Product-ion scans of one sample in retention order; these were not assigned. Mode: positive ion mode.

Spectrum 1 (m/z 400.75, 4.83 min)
strong (>30%): 393.2136 393.2052 393.1969
medium (5-30%): 133.0837 89.0584 394.2191 394.2052 394.2136 371.2242 383.1654 389.1737 394.2275 395.2204 381.1456 327.0760 379.1312 327.0709 391.1286 383.1462 393.1468 395.1702 391.1674 379.1749 381.1511 377.1194 377.1575 391.1841 399.1512 164.9156 377.1711 382.1110 397.1736 327.0836 377.1494 379.1941 397.1792

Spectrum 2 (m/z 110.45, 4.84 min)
strong (>30%): 58.0642
medium (5-30%): 59.0730 59.0709
weak (<5%): 65.0362 77.0371 65.0385 93.0433 55.0525 56.9391

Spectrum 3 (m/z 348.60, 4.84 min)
strong (>30%): 256.0614
medium (5-30%): 213.0208 212.0344 257.0620 329.1484 329.1560 257.0710 212.0405
weak (<5%): 258.0646 177.0733 258.0601 89.0584 327.0785 133.0498 177.0807 330.1577 258.0533 330.1501 214.0301 133.0838 330.1628 214.0239 258.0736 241.0379 74.0938 327.0709

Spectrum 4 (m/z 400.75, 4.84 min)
strong (>30%): 393.2081
medium (5-30%): 89.0584 394.2080 133.0854 327.0760 381.1566 371.2296 387.1465 395.2037 389.1295 379.1886 328.0847 389.1544 379.1640 395.2288 164.9192 391.1647 377.1112 395.1674 373.1362

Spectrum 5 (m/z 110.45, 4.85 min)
strong (>30%): 58.0642
medium (5-30%): 59.0719
weak (<5%): 77.0383 65.0374 56.9401 93.0433 51.0211 55.0525 66.0317 62.9264

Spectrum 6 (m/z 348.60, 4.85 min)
strong (>30%): 256.0637
medium (5-30%): 213.0208 212.0365 329.1535 257.0643
weak (<5%): 258.0646 177.0751 133.0514 330.1501 214.0219 134.0556

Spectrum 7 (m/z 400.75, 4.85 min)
strong (>30%): 393.2136 393.2192 133.0854 393.1942
medium (5-30%): 89.0571 393.1886 393.2248 394.2108 394.2192 394.2052 389.1627 327.0735 133.0902 379.1695 327.0811 378.1533 389.1544 381.1539 369.1202 393.2331 395.1618 371.2296 381.1457 89.0611 387.1520 375.1483 379.1832 375.1700 391.1814 164.9192 177.1087 389.1461 391.1675 394.2275 375.1591 375.1401

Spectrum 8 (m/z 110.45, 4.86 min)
strong (>30%): 58.0642
medium (5-30%): 59.0719 65.0374
weak (<5%): 56.9412 72.9348 77.0383 93.0420 56.9391 55.9330 55.0525 93.0447

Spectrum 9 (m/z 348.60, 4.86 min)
strong (>30%): 256.0638
medium (5-30%): 213.0209 212.0365 257.0688 329.1536 329.1459 329.1587 177.0770
weak (<5%): 257.0734 258.0624 258.0579 330.1578 330.1501 133.0514

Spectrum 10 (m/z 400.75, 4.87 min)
strong (>30%): 393.2137 393.2054 393.1970 393.2249
medium (5-30%): 393.1914 394.2137 133.0838 394.2053 394.2193 89.0571 89.0611 379.1750 133.0870 381.1430 399.1934 393.1859 387.1438 377.1222 398.2459 327.0786 377.1495 381.1485 379.1341 381.1677 395.1508 385.1439 393.1441 374.1837 164.9156 381.1595 164.9192 395.1256 397.1429 397.1821 380.1488

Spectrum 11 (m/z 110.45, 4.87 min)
strong (>30%): 58.0642
medium (5-30%): 59.0719
weak (<5%): 65.0374 56.9401 77.0359 65.0351 93.0420 55.0535 93.0447

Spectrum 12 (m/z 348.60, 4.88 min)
strong (>30%): 256.0638
medium (5-30%): 213.0209 257.0688 329.1510 212.0385
weak (<5%): 177.0770 258.0602

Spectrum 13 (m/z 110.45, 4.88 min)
strong (>30%): 58.0642
medium (5-30%): 59.0719
weak (<5%): 65.0374 77.0383 93.0447 56.9401 93.0406 55.0525 72.9348 55.9330 51.0211 66.0329

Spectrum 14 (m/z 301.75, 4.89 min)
strong (>30%): 116.1047 72.0777 56.0464
medium (5-30%): 74.0564 98.0945 116.1123 190.0889 190.0850 232.0973 74.0612 190.0811 291.1696 98.0917 161.1016 232.0930 161.1052 152.0682 295.1668 147.0928 72.0753 299.1402 295.1595 148.0768 295.1716 161.1088 148.0717 291.1792 178.0816 194.0832 292.1765 56.0527 147.0860 147.0877 152.0716 295.1764 297.1284

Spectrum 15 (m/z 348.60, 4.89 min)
strong (>30%): 256.0637
medium (5-30%): 213.0188 213.0229 212.0365 257.0643 329.1510 257.0711 258.0601
weak (<5%): 258.0556 177.0751 213.0372 330.1526 133.0514

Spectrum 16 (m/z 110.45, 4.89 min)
strong (>30%): 58.0642
medium (5-30%): 59.0719
weak (<5%): 93.0447 65.0374 77.0359 56.9401 77.0383 72.9360

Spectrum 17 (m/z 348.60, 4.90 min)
strong (>30%): 256.0637
medium (5-30%): 213.0209 212.0365 257.0643 329.1510 257.0733
weak (<5%): 177.0770 258.0579 258.0646 214.0301 214.0260 177.0826 133.0514

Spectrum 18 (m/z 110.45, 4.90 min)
strong (>30%): 58.0643
medium (5-30%): 59.0709
weak (<5%): 65.0363 93.0433 69.0438 77.0371 56.9412 56.9433 55.9330 66.0340

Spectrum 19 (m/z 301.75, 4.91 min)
strong (>30%): 116.1048
medium (5-30%): 74.0589 72.0789 72.0813 56.0486 98.0959 190.0812 232.0952 291.1721 98.0918 74.0625 98.0987 295.1621 291.1769 190.0889 56.0517 152.0682 232.0995 148.0751 161.1070 190.0773 295.1717 161.1124 152.0648 117.1113 290.1717 152.0717 58.0643 147.0894 202.0866 72.0861 194.0852 290.1788 292.1742 295.1114 296.1445

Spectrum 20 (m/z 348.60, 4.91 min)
strong (>30%): 256.0638
medium (5-30%): 213.0210 212.0366 213.0271 329.1511 257.0644 257.0712
weak (<5%): 177.0734 258.0580 258.0647 330.1528 177.0808 241.0381 214.0220 133.0498

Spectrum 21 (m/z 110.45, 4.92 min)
strong (>30%): 58.0643
medium (5-30%): 59.0720
weak (<5%): 77.0371 65.0374 56.9423 65.0351 93.0420 67.0532 62.9276 66.0329 51.0221 77.0396 79.0536 86.0962 70.0635

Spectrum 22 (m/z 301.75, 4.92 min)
strong (>30%): 116.1063
medium (5-30%): 56.0475 72.0777 74.0589 98.0945 72.0813 291.1721 190.0831 295.1645 74.0564 190.0870 116.1153 232.0995 291.1673 295.1693 291.1769 232.0931 117.1098 161.1053 190.0793 190.0909 148.0734 291.1817 161.1088 152.0700 290.1717 292.1646 296.1638 190.0948 290.1812 161.1017 74.0637 58.0621 120.0771 120.0786 145.0619

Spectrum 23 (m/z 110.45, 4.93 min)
strong (>30%): 58.0642
medium (5-30%): 59.0719 65.0362
weak (<5%): 77.0370 93.0419 56.9411 86.0948 79.0510 66.0317

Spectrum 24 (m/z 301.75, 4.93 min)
strong (>30%): 116.1046 72.0788 56.0474
medium (5-30%): 74.0588 98.0944 232.0928 291.1742 56.0516 190.0849 148.0715 190.0810 291.1646 295.1690 232.0993 295.1642 161.1033 190.0907 295.1569 98.0986 161.1069 152.0681 72.0836 117.1066 117.1112 58.0642 290.1761 232.1035
weak (<5%): 160.0697 297.1330 292.1787 190.0965 99.1022 134.0571 249.1161 58.0620 120.0754

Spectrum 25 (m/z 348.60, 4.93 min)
strong (>30%): 256.0635
medium (5-30%): 213.0207 212.0363 329.1508 257.0664 258.0599
weak (<5%): 177.0769 133.0513 214.0217 330.1575

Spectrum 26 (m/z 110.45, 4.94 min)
strong (>30%): 58.0642
medium (5-30%): 59.0719 65.0373
weak (<5%): 77.0370 93.0432 56.9411 56.9390 91.0526 55.0524 93.0459

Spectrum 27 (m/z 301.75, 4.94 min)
strong (>30%): 116.1046 56.0474 72.0800
medium (5-30%): 72.0777 74.0576 190.0849 295.1617 98.0916 190.0887 161.1033 190.0810 291.1694 291.1646 295.1666 98.0958 232.0971 232.0928 161.1069 117.1066 148.0715 232.0864 152.0681 295.1738 296.1635 161.0997 291.1813 295.1569 292.1667 120.0800 117.1112
weak (<5%): 148.0767 291.1550 290.1809 297.1282 152.0750 120.0769

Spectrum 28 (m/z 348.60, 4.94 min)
strong (>30%): 256.0635
medium (5-30%): 213.0207 329.1533 212.0363 257.0641
weak (<5%): 177.0788 258.0599 100.1096 214.0258 330.1499 133.0481

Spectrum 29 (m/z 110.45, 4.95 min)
strong (>30%): 58.0642
medium (5-30%): 59.0720 65.0385
weak (<5%): 56.9401 77.0371 93.0433 72.9360 55.9330 51.0221 70.0624 77.0334 55.0535

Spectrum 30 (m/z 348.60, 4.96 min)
strong (>30%): 256.0638
medium (5-30%): 213.0189 212.0345 329.1536 257.0667
weak (<5%): 177.0752 258.0580 330.1527 214.0178 330.1655 133.0514 214.0261 241.0402 327.0736

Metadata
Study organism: Water
Preparation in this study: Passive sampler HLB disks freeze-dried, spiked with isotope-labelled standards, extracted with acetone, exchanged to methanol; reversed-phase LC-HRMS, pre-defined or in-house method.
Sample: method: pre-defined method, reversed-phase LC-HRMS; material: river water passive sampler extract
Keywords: Network
